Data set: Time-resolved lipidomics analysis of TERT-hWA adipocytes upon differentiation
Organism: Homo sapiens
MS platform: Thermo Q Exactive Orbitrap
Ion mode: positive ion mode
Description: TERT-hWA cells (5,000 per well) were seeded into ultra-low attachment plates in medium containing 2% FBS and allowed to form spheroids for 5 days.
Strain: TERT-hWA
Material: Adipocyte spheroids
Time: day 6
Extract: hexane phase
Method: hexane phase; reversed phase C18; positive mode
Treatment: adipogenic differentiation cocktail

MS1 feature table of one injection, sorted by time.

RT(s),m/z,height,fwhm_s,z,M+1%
646,974.8104,7.0e4,22,-,-
646,404.3010,5.0e4,49,-,-
646,270.9780,4.7e4,208,-,-
646,886.7692,4.5e4,234,-,-
649,670.1505,7.0e4,11,-,-
649,668.6204,6.5e4,27,-,-
649,489.3947,5.7e4,22,-,-
649,303.2897,3.9e4,46,-,-
652,849.6026,1.3e5,14,1,60
652,360.8511,4.2e4,57,-,-
652,332.8402,3.8e4,119,-,-
652,319.2843,3.5e4,19,-,-
654,613.4818,7.3e4,25,-,-
654,304.8945,3.7e4,24,-,-
654,306.8521,3.3e4,43,-,-
657,566.4793,1.0e5,14,-,-
657,808.5513,9.5e4,14,-,-
657,536.8035,6.1e4,127,-,-
657,594.5109,4.5e4,19,-,-
657,545.4581,4.2e4,25,-,-
657,480.3540,3.7e4,41,-,-
657,307.8569,3.0e4,11,-,-
660,351.3304,5.4e4,122,-,-
660,513.3716,5.2e4,62,-,-
660,348.8255,3.8e4,54,-,-
660,257.0997,2.9e4,24,-,-
660,280.1758,2.8e4,30,-,-
660,274.1714,2.8e4,43,-,-
663,1072.3093,1.0e5,11,1,88
663,533.4565,6.1e4,27,-,-
663,578.4795,6.0e4,11,-,-
663,304.3002,3.6e4,38,-,-
663,283.1756,3.5e4,38,-,-
665,372.0664,2.2e5,127,-,-
665,550.2186,2.2e5,13,-,-
665,551.2191,1.3e5,13,1,44
665,518.5153,7.9e4,16,-,-
665,576.5568,4.5e4,16,-,-
665,284.8701,2.8e4,19,-,-
668,560.4719,1.6e5,14,-,-
668,553.3701,8.6e4,14,-,-
668,571.4355,5.5e4,22,-,-
668,634.5417,3.6e4,11,-,-
668,384.3477,3.4e4,32,-,-
668,406.3300,3.2e4,13,-,-
668,381.3412,2.9e4,38,-,-
671,567.4397,1.2e5,13,-,-
671,562.4841,1.2e5,13,-,-
671,520.5093,9.6e4,13,-,-
671,590.5159,7.2e4,22,-,-
671,626.2163,4.7e4,87,-,-
671,385.2354,3.9e4,46,-,-
671,786.5997,3.2e4,11,-,-
671,482.2883,3.1e4,43,-,-
671,313.2358,2.7e4,41,-,-
673,586.4534,3.9e4,13,-,-
673,317.3054,3.3e4,41,-,-
673,312.2300,3.3e4,35,-,-
673,408.3113,3.0e4,24,-,-
676,521.3987,3.4e4,14,-,-
676,290.1964,3.4e4,49,-,-
676,294.1917,3.1e4,35,-,-
676,271.2271,3.0e4,46,-,-
679,757.5391,1.2e5,19,1,47
679,567.8922,3.5e4,33,-,-
682,764.6395,1.3e5,19,1,48
682,371.8851,3.4e4,49,-,-
684,541.4028,1.8e5,14,-,-
684,548.5052,1.8e5,14,-,-
684,416.3741,1.6e5,368,-,-
684,277.2166,1.4e5,13,-,-
684,715.5493,1.3e5,24,1,49
684,710.5933,1.0e5,27,1,49
684,484.8015,3.0e4,16,-,-
684,366.2645,2.9e4,22,-,-
687,738.6246,1.2e5,24,1,47
687,643.4923,6.8e4,14,-,-
687,801.6225,3.6e4,13,-,-
690,408.2305,9.0e4,130,-,-
690,644.4953,5.4e4,124,-,-
690,460.3063,3.6e4,60,-,-
690,731.5217,3.4e4,16,-,-
690,267.1207,3.3e4,52,-,-
690,326.3422,3.3e4,46,-,-
690,688.5214,3.1e4,32,-,-
692,505.3643,8.1e4,296,-,-
692,569.4554,7.9e4,14,-,-
695,634.5415,2.4e5,14,1,46
695,760.5309,1.9e5,14,1,66
695,639.4968,1.8e5,14,1,43
695,662.5727,1.7e5,14,-,-
695,655.4709,7.6e4,11,-,-
695,438.3493,6.2e4,362,-,-
695,767.5819,5.9e4,32,-,-
695,517.4620,5.7e4,11,-,-
695,450.3583,4.1e4,38,-,-
695,762.6255,3.9e4,16,-,-
695,284.1862,3.3e4,24,-,-
695,337.2351,3.3e4,52,-,-
698,316.2123,3.5e4,51,-,-
698,258.1704,3.4e4,49,-,-
698,400.2338,3.2e4,35,-,-
700,799.5280,1.5e5,14,1,64
700,794.5725,1.4e5,14,1,54
700,822.6041,1.0e5,14,-,-
700,269.0746,3.5e4,51,-,-
700,276.2173,3.3e4,46,-,-
700,352.1031,3.3e4,60,-,-
700,258.2068,3.2e4,60,-,-
703,546.4893,7.7e4,38,-,-
703,259.2058,4.1e4,52,-,-
703,567.4184,4.1e4,22,-,-
703,694.5617,3.9e4,13,-,-
703,742.7622,3.6e4,41,-,-
706,568.5784,1.9e5,19,1,44
706,610.6252,1.7e5,19,1,46
706,1096.0469,1.4e5,14,1,66
706,596.6096,8.9e4,19,-,-
706,703.4715,6.0e4,11,-,-
706,671.4869,6.0e4,13,-,-
706,340.9306,4.3e4,390,-,-
706,563.8220,4.3e4,122,-,-
706,283.1512,3.8e4,97,-,-
706,288.9223,3.7e4,68,-,-
706,311.1470,3.6e4,60,-,-
706,429.8440,3.2e4,27,-,-
706,698.7916,3.1e4,16,-,-
706,302.2329,2.8e4,43,-,-
706,259.1233,2.8e4,32,-,-
709,675.5185,7.0e4,11,-,-
709,537.5019,5.8e4,14,-,-
709,299.1469,4.5e4,119,-,-
709,949.7948,4.2e4,11,-,-
709,708.8191,3.8e4,25,-,-
709,274.1647,3.6e4,81,-,-
709,415.1867,3.2e4,54,-,-
711,712.2349,9.1e4,11,-,-
711,665.5120,8.7e4,16,-,-
711,532.5309,7.3e4,24,-,-
711,646.5211,7.1e4,11,-,-
711,713.2356,7.1e4,11,-,-
711,674.5148,6.8e4,11,-,-
711,702.5368,5.4e4,89,-,-
711,402.3583,3.9e4,113,-,-
711,389.3462,3.8e4,79,-,-
711,285.2426,3.8e4,41,-,-
711,964.7852,3.5e4,62,-,-
711,699.7963,3.0e4,60,-,-
714,552.5359,7.2e4,14,-,-
714,284.1860,3.3e4,24,-,-
714,286.2016,3.1e4,78,-,-
714,283.9732,3.0e4,41,-,-
717,631.4704,2.6e5,16,1,38
717,638.5721,1.0e5,14,-,-
717,574.5186,8.4e4,22,-,-
717,1147.3295,6.6e4,11,-,-
717,448.2915,4.5e4,108,-,-
717,683.4880,4.3e4,11,-,-
717,640.8344,3.9e4,108,-,-
717,780.6357,3.8e4,11,-,-
717,294.1916,3.1e4,30,-,-
720,574.4841,9.3e4,11,-,-
720,1117.7482,7.0e4,11,-,-
720,529.4625,6.0e4,41,-,-
722,605.4552,2.4e5,13,1,38
722,474.4887,7.3e4,19,-,-
722,579.4415,5.6e4,11,-,-
722,288.2172,4.3e4,197,-,-
722,288.1808,4.2e4,122,-,-
722,316.2121,3.2e4,51,-,-
722,373.1396,3.0e4,71,-,-
722,399.3084,2.9e4,25,-,-
722,257.0999,2.8e4,57,-,-
725,717.3879,2.4e5,13,1,48
725,715.4731,2.0e5,13,1,57
725,563.4656,1.6e5,22,-,-
725,754.6202,5.2e4,16,-,-
725,260.1941,3.5e4,111,-,-
728,552.1975,6.5e4,127,-,-
728,760.5308,5.9e4,11,-,-
728,478.1788,3.6e4,106,-,-
728,381.3412,3.1e4,27,-,-
730,358.2509,2.3e5,130,1,23
730,504.3610,2.2e5,339,-,-
730,641.5127,2.1e5,16,1,44
730,636.5573,2.1e5,19,1,35
730,534.4894,1.4e5,11,-,-
730,555.4184,8.7e4,11,-,-
730,562.5205,7.0e4,16,-,-
730,657.4876,5.9e4,13,-,-
730,409.2722,3.7e4,43,-,-
730,278.2694,3.3e4,30,-,-
730,286.2744,3.2e4,35,-,-
733,317.1153,1.3e5,124,-,-
733,490.4022,7.4e4,11,-,-
733,489.3951,6.7e4,13,-,-
733,622.5415,6.3e4,11,-,-
733,399.1786,3.9e4,51,-,-
733,285.1312,3.2e4,35,-,-
733,291.8717,3.0e4,16,-,-
736,549.4313,5.4e4,16,-,-
738,551.3895,7.1e4,13,-,-
738,574.5412,6.0e4,13,-,-
741,541.4510,3.8e4,27,-,-
741,729.5649,3.7e4,13,-,-
741,763.5563,3.5e4,16,-,-
744,694.5624,2.5e5,11,1,48
744,255.0590,2.5e5,119,-,-
744,553.4603,1.7e5,14,1,36
744,545.4574,1.4e5,14,-,-
744,687.4622,7.5e4,11,-,-
744,271.0331,7.4e4,114,-,-
744,456.2305,4.6e4,349,-,-
744,271.1155,4.5e4,119,-,-
744,964.7862,4.1e4,35,-,-
744,455.3140,3.9e4,48,-,-
744,337.2351,3.5e4,19,-,-
744,429.8441,3.5e4,38,-,-
744,342.3006,3.5e4,111,-,-
744,513.3714,3.2e4,19,-,-
744,373.1397,3.1e4,19,-,-
744,468.8910,3.1e4,43,-,-
744,265.1425,2.6e4,22,-,-
746,797.5121,5.7e4,22,-,-
746,394.3019,5.3e4,122,-,-
746,293.1733,4.5e4,119,-,-
746,906.8268,3.7e4,122,-,-
746,703.5481,3.2e4,16,-,-
749,652.5521,2.3e5,13,1,48
749,657.5079,1.8e5,13,1,68
749,359.2052,1.2e5,373,-,-
749,680.5828,8.6e4,13,-,-
749,313.1622,4.1e4,124,-,-
749,283.2259,2.9e4,35,-,-
752,820.5866,5.5e4,40,-,-
752,567.8924,3.5e4,54,-,-
752,352.2334,3.4e4,43,-,-
755,785.5699,1.2e5,19,1,41
755,546.5468,4.4e4,11,-,-
757,325.2208,1.5e5,130,-,-
757,792.6714,1.2e5,16,1,58
757,590.3976,8.8e4,496,1,52
757,631.4922,6.6e4,19,-,-
757,266.1965,4.7e4,122,-,-
757,270.9780,4.0e4,81,-,-
757,284.1861,3.8e4,21,-,-
760,604.5793,2.5e5,13,-,-
760,570.5470,2.5e5,16,1,41
760,766.6556,1.7e5,19,1,51
760,678.5283,1.7e5,13,1,39
760,299.2582,1.4e5,16,-,-
760,597.4866,1.4e5,13,-,-
760,346.3330,1.0e5,11,-,-
760,733.5381,9.2e4,19,-,-
760,625.5079,8.4e4,13,-,-
760,620.5622,7.0e4,11,-,-
760,1000.8181,7.0e4,11,-,-
760,588.5582,6.9e4,13,-,-
760,629.5154,5.6e4,11,-,-
760,829.6539,4.9e4,11,-,-
760,378.3583,4.6e4,116,-,-
763,372.1364,1.3e5,416,-,-
763,588.5319,1.1e5,13,-,-
763,566.5521,1.1e5,13,-,-
763,626.5364,7.6e4,19,-,-
763,442.3029,5.2e4,116,-,-
763,311.1470,3.5e4,40,-,-
763,480.1584,3.1e4,24,-,-
765,759.5572,1.4e5,19,1,46
765,269.1363,4.4e4,121,-,-
765,280.2121,3.4e4,19,-,-
765,285.1313,3.0e4,16,-,-
768,579.4182,2.3e5,16,1,44
768,803.6372,6.4e4,11,-,-
768,795.6120,5.8e4,11,-,-
768,554.1769,5.4e4,124,-,-
768,350.9874,5.4e4,119,-,-
768,391.1077,4.3e4,113,-,-
771,533.4581,2.4e5,16,-,-
771,775.5298,1.7e5,21,1,56
771,488.5038,9.2e4,24,-,-
771,257.0996,3.0e4,24,-,-
773,641.8391,1.2e5,172,-,-
773,790.6563,9.8e4,22,-,-
773,1099.9020,9.7e4,19,1,80
773,494.8305,8.4e4,194,-,-
773,334.3318,6.5e4,459,-,-
773,944.7387,6.5e4,33,-,-
773,572.8483,6.2e4,175,-,-
773,674.7755,5.4e4,329,-,-
773,305.2525,5.4e4,113,-,-
773,381.3404,5.2e4,21,-,-
773,368.8719,4.4e4,261,-,-
773,269.1748,4.1e4,130,-,-
773,308.2071,4.0e4,135,-,-
776,1078.9749,2.5e5,11,1,75
776,692.8358,2.4e5,989,-,-
776,750.5594,1.4e5,57,1,62
776,560.4243,1.0e5,19,-,-
776,719.8547,8.4e4,51,-,-
776,777.8118,8.1e4,30,-,-
776,495.8345,7.5e4,461,-,-
776,604.7892,7.3e4,48,-,-
776,462.1469,7.1e4,70,-,-
776,470.8127,7.1e4,785,-,-
776,384.3475,7.0e4,89,-,-
776,427.8471,7.0e4,504,-,-
776,557.4461,6.6e4,83,-,-
776,429.2615,5.8e4,196,-,-
776,422.2903,5.6e4,100,-,-
776,272.2225,5.3e4,323,-,-
776,439.8724,5.0e4,301,-,-
776,335.1749,4.9e4,150,-,-
776,762.8205,4.9e4,237,-,-
776,313.2355,4.4e4,19,-,-
776,290.1963,3.7e4,38,-,-
779,776.5610,2.2e5,14,1,53
779,548.6598,2.0e5,13,-,-
779,548.5859,1.7e5,16,-,-
779,781.5166,1.7e5,14,-,-
779,618.5444,1.6e5,16,-,-
779,604.5647,1.6e5,19,-,-
779,682.8072,1.4e5,952,-,-
779,684.8041,8.5e4,1175,-,-
779,388.2546,8.5e4,70,-,-
779,631.8103,7.3e4,134,-,-
779,562.8165,7.1e4,38,-,-
779,448.3506,6.4e4,124,-,-
779,417.3778,6.2e4,215,-,-
779,359.8593,5.2e4,373,-,-
779,272.9441,4.7e4,24,-,-
779,285.2426,4.5e4,29,-,-
779,346.0097,4.3e4,30,-,-
779,295.2120,4.2e4,199,-,-
779,280.2485,4.1e4,19,-,-
781,623.5029,1.6e5,24,1,58
781,1083.9282,9.1e4,19,1,105
781,393.2885,9.1e4,35,-,-
781,310.9132,6.4e4,450,-,-
781,460.3060,6.2e4,72,-,-
781,322.2229,5.1e4,365,-,-
781,306.2642,4.9e4,19,-,-
781,400.9032,4.5e4,129,-,-
781,283.1754,4.4e4,46,-,-
781,253.2163,4.0e4,51,-,-
781,389.3460,3.7e4,49,-,-
784,722.5159,6.6e4,22,-,-
784,276.8788,6.5e4,906,-,-
787,573.4368,8.2e4,24,-,-
787,723.5143,6.5e4,11,-,-
787,399.3085,5.9e4,51,-,-
787,763.5538,5.3e4,24,-,-
787,530.5158,5.3e4,14,-,-
787,253.1426,3.6e4,27,-,-
789,594.5100,1.8e5,11,1,35
789,276.2174,4.7e4,244,-,-
789,366.2642,4.0e4,56,-,-
789,330.3004,3.6e4,30,-,-
792,599.4648,1.9e5,13,-,-
792,717.4503,1.7e5,16,1,49
792,600.4680,1.4e5,40,-,-
792,622.5424,1.0e5,13,-,-
792,615.4380,7.7e4,11,-,-
792,782.6505,4.1e4,11,-,-
792,317.3052,3.4e4,19,-,-
792,468.8904,3.3e4,51,-,-
795,775.5303,1.3e5,14,-,-
795,739.4328,1.2e5,11,-,-
795,755.4078,8.2e4,11,-,-
795,476.9061,3.5e4,13,-,-
798,738.5468,1.9e5,14,1,47
798,659.5011,1.8e5,13,1,38
798,743.5017,1.7e5,13,1,51
798,766.5788,1.6e5,16,1,46
798,759.4756,9.8e4,11,-,-
798,359.2543,4.8e4,174,-,-
798,381.3411,3.8e4,29,-,-
800,652.6727,1.4e5,16,1,57
800,639.6594,7.0e4,30,-,-
800,624.6417,7.0e4,29,-,-
800,666.6054,6.6e4,13,-,-
800,767.6196,5.8e4,32,-,-
800,455.3141,4.7e4,59,-,-
800,756.6352,3.9e4,13,-,-
800,699.7972,3.2e4,11,-,-
803,662.5729,1.1e5,11,-,-
803,596.6097,1.0e5,19,-,-
803,583.5974,9.8e4,102,-,-
803,339.2889,4.8e4,11,-,-
803,408.9179,4.3e4,185,-,-
803,432.2814,3.2e4,24,-,-
806,818.1896,2.2e5,19,1,67
806,633.4864,1.5e5,16,1,45
806,667.5280,1.1e5,16,-,-
806,481.2850,1.1e5,437,-,-
806,352.2337,4.4e4,169,-,-
806,389.3464,3.4e4,19,-,-
808,808.7033,5.0e4,13,-,-
808,283.1754,3.7e4,24,-,-
808,470.2464,3.6e4,19,-,-
